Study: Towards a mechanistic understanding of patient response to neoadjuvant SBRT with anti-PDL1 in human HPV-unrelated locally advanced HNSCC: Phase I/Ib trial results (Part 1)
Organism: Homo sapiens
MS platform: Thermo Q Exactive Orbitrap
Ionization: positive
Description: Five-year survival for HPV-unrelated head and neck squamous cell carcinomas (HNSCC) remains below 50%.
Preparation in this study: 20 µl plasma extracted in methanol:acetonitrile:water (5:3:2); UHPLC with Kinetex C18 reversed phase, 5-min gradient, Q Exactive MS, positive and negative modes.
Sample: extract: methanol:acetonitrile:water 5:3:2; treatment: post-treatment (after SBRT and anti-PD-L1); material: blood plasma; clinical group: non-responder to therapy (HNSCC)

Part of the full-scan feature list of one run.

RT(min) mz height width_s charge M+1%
1.26 141.959 2.9e5 40 - -
1.26 200.972 1.8e5 41 - -
1.26 99.056 1.7e5 65 - -
1.26 135.003 8.0e4 13 - -
1.26 230.070 5.4e4 19 - -
1.26 154.967 4.0e4 31 - -
1.26 189.043 4.0e4 18 - -
1.26 337.074 3.6e4 24 - -
1.26 100.012 3.5e4 16 - -
1.26 205.016 3.4e4 3 - -
1.27 167.055 3.0e5 55 - -
1.27 117.055 1.5e5 61 - -
1.27 176.013 1.3e5 36 - -
1.27 184.985 1.2e5 39 - -
1.27 185.023 6.1e4 32 - -
1.27 180.990 4.8e4 31 - -
1.27 195.102 3.7e4 36 - -
1.27 101.035 3.3e4 21 - -
1.27 129.091 3.2e4 33 - -
1.27 179.106 3.1e4 5 - -
1.27 139.982 1.7e5 37 - -
1.27 88.024 1.1e5 34 - -
1.27 69.034 6.1e4 41 - -
1.27 435.170 6.0e4 6 - -
1.27 102.971 4.3e4 26 - -
1.27 183.989 4.1e4 22 - -
1.27 102.013 3.8e4 31 - -
1.27 150.027 3.7e4 33 - -
1.27 120.066 3.3e4 12 - -
1.27 163.112 3.2e4 16 - -
1.27 227.982 3.2e4 2 - -
1.27 657.225 3.2e4 4 - -
1.27 119.082 2.9e4 3 - -
1.27 190.993 2.6e4 4 - -
1.28 149.045 1.5e5 51 - -
1.28 128.019 1.0e5 34 - -
1.28 153.127 4.9e4 60 - -
1.28 162.998 3.6e4 36 - -
1.28 174.076 3.6e4 20 - -
1.28 109.023 3.1e4 5 - -
1.28 466.128 2.9e4 2 - -
1.28 613.164 2.7e4 4 - -
1.28 510.862 7.0e4 23 - -
1.28 305.178 2.6e4 5 - -
1.28 762.179 2.6e4 9 - -
1.30 122.019 4.8e4 32 - -
1.30 100.113 3.0e4 3 - -
1.30 83.086 2.2e4 4 - -
1.30 667.175 3.0e4 4 - -
1.30 595.135 2.9e4 7 - -
1.30 359.028 2.8e4 19 - -
1.30 137.071 2.5e4 4 - -
1.31 121.101 4.1e4 47 - -
1.31 780.859 3.7e4 8 - -
1.31 539.145 3.3e4 12 - -
1.31 179.107 3.1e4 7 - -
1.31 95.044 3.0e4 3 - -
1.31 594.157 2.8e4 4 - -
1.31 263.149 2.6e4 4 - -
1.31 146.060 2.6e4 7 - -
1.31 269.107 2.7e4 2 - -
1.32 89.072 2.8e4 5 - -
1.32 127.058 2.6e4 3 - -
1.33 172.169 2.7e4 6 - -
1.35 127.075 8.3e4 2 - -
1.35 253.216 3.5e4 10 - -
1.35 73.066 3.4e4 16 - -
1.35 133.101 3.1e4 13 - -
1.35 116.972 2.7e4 4 - -
1.35 100.510 2.7e4 6 - -
1.36 167.143 1.9e4 3 - -
1.36 227.200 1.0e5 62 - -
1.36 213.185 8.5e4 61 - -
1.36 171.138 5.7e4 56 - -
1.36 149.940 4.3e4 31 - -
1.36 100.025 4.2e4 24 - -
1.36 374.097 3.7e4 12 - -
1.36 182.093 3.4e4 31 - -
1.36 269.247 3.1e4 20 - -
1.36 687.865 2.8e4 3 - -
1.36 116.043 2.6e4 10 - -
1.36 125.023 2.6e4 3 - -
1.36 169.035 2.5e4 5 - -
1.37 186.131 5.2e4 58 - -
1.37 112.051 4.4e4 48 - -
1.37 165.091 3.2e4 29 - -
1.37 217.107 3.1e4 4 - -
1.37 75.045 2.9e4 2 - -
1.37 682.751 2.6e4 3 - -
1.40 357.066 3.4e4 4 - -
1.40 153.033 3.0e4 4 - -
1.40 215.164 2.4e4 2 - -
1.41 127.075 9.0e4 4 - -
1.41 140.070 7.4e4 4 - -
1.41 109.076 2.9e4 6 - -
1.41 193.122 2.7e4 7 - -
1.42 228.232 3.7e4 9 - -
1.42 208.097 2.5e4 3 - -
1.42 279.159 3.2e5 63 1 20
1.42 129.046 2.1e5 48 - -
1.42 128.107 1.3e5 28 - -
1.42 139.018 5.8e4 7 - -
1.42 156.042 5.1e4 9 - -
1.42 264.180 4.2e4 7 - -
1.42 182.058 4.1e4 39 - -
1.42 240.180 3.7e4 10 - -
1.42 190.993 3.7e4 8 - -
1.42 168.102 3.6e4 33 - -
1.42 113.096 3.5e4 32 - -
1.42 171.065 3.5e4 33 - -
1.42 232.154 3.4e4 6 - -
1.42 110.522 3.4e4 15 - -
1.42 94.066 3.2e4 8 - -
1.42 167.081 3.1e4 7 - -
1.42 133.101 3.1e4 14 - -
1.42 188.092 3.1e4 15 - -
1.42 95.050 3.0e4 11 - -
1.42 185.128 3.0e4 2 - -
1.42 152.995 3.0e4 8 - -
1.42 672.830 2.9e4 6 - -
1.42 169.097 2.9e4 3 - -
1.42 130.159 2.8e4 8 - -
1.42 143.081 2.7e4 2 - -
1.42 667.176 2.7e4 5 - -
1.42 95.044 2.7e4 2 - -
1.42 177.087 2.5e4 5 - -
1.42 204.123 2.5e4 5 - -
1.43 128.951 8.8e4 41 - -
1.43 197.117 3.9e4 34 - -
1.43 163.075 3.6e4 3 - -
1.43 595.135 3.2e4 4 - -
1.43 153.998 3.1e4 3 - -
1.43 167.977 2.8e4 12 - -
1.43 128.082 2.6e4 6 - -
1.43 118.032 2.5e4 3 - -
1.44 111.985 2.9e4 8 - -
1.44 125.043 3.1e4 19 - -
1.44 126.046 3.0e4 6 - -
1.44 109.076 2.8e4 4 - -
1.46 117.091 2.6e4 9 - -
1.47 140.070 7.6e4 4 - -
1.47 127.058 3.3e4 8 - -
1.47 181.988 2.2e4 4 - -
1.48 176.972 9.7e4 35 - -
1.48 227.982 3.2e4 4 - -
1.48 75.045 3.1e4 6 - -
1.48 594.156 2.9e4 8 - -
1.48 186.112 2.7e4 8 - -
1.49 658.740 1.0e5 11 - -
1.49 138.091 3.0e4 6 - -
1.49 241.104 2.9e4 7 - -
1.49 489.883 2.6e4 4 - -
1.49 164.107 2.4e4 2 - -
1.50 217.106 2.8e4 6 - -
1.50 179.107 3.8e4 9 - -
1.50 168.055 3.7e4 18 - -
1.50 466.128 3.5e4 3 - -
1.50 169.035 2.6e4 5 - -
1.50 284.266 2.5e4 3 - -
1.51 253.216 3.1e4 6 - -
1.52 172.169 3.2e4 4 - -
1.52 429.088 2.5e4 4 - -
1.52 163.075 2.3e4 2 - -
1.52 539.145 3.8e4 3 - -
1.52 667.175 3.2e4 7 - -
1.52 300.061 2.7e4 4 - -
1.52 125.023 2.4e4 6 - -
1.53 135.080 8.3e4 66 - -
1.53 316.092 5.0e4 13 - -
1.53 359.028 3.3e4 2 - -
1.53 146.060 3.2e4 8 - -
1.53 187.071 2.9e4 5 - -
1.53 334.116 2.5e4 2 - -
1.54 73.066 4.0e4 15 - -
1.54 203.091 2.4e4 2 - -
1.54 224.063 2.5e5 67 - -
1.55 632.228 3.4e4 4 - -
1.55 331.284 2.4e4 3 - -
1.55 332.119 2.3e5 17 - -
1.55 315.092 2.1e5 17 - -
1.55 299.079 1.2e5 17 - -
1.55 153.091 9.1e4 67 - -
1.55 557.174 7.6e4 12 - -
1.55 235.133 5.0e4 14 - -
1.55 380.009 4.5e4 24 - -
1.55 317.090 4.1e4 6 - -
1.55 201.148 3.5e4 9 - -
1.55 193.122 3.4e4 9 - -
1.55 240.180 2.4e4 3 - -
1.56 391.284 5.0e4 47 - -
1.56 152.100 3.0e4 8 - -
1.56 140.082 2.8e4 2 - -
1.56 87.056 2.7e4 4 - -
1.57 112.067 3.8e4 19 - -
1.57 299.061 1.5e5 61 - -
1.57 146.053 1.3e5 67 - -
1.57 623.004 9.0e4 6 - -
1.57 640.782 8.2e4 4 - -
1.57 148.977 5.8e4 39 - -
1.57 130.123 3.7e4 42 - -
